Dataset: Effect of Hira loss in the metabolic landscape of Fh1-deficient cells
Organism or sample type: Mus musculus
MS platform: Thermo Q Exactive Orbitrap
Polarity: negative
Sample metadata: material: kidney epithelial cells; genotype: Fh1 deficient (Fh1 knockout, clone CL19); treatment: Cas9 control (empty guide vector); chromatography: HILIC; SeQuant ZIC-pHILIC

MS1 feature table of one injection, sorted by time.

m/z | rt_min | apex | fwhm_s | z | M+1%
219.185 | 23.36 | 8.7e4 | 41 | - | -
125.900 | 23.73 | 1.4e5 | 28 | - | -
87.045 | 23.81 | 9.6e5 | 84 | - | -
219.165 | 23.81 | 9.0e4 | 59 | - | -
219.187 | 23.85 | 9.0e4 | 51 | - | -
125.900 | 24.12 | 1.5e5 | 15 | - | -
219.187 | 24.22 | 8.4e4 | 34 | - | -
87.045 | 24.44 | 9.8e5 | 37 | - | -
125.900 | 24.48 | 1.3e5 | 18 | - | -
103.999 | 24.54 | 5.8e5 | 101 | - | -
125.900 | 24.62 | 1.5e5 | 9 | - | -
219.187 | 24.67 | 9.0e4 | 17 | - | -
106.041 | 24.69 | 7.8e4 | 6 | - | -
103.999 | 24.71 | 6.0e5 | 7 | - | -
93.035 | 24.73 | 1.0e6 | 8 | - | -
125.900 | 24.75 | 1.4e5 | 7 | - | -
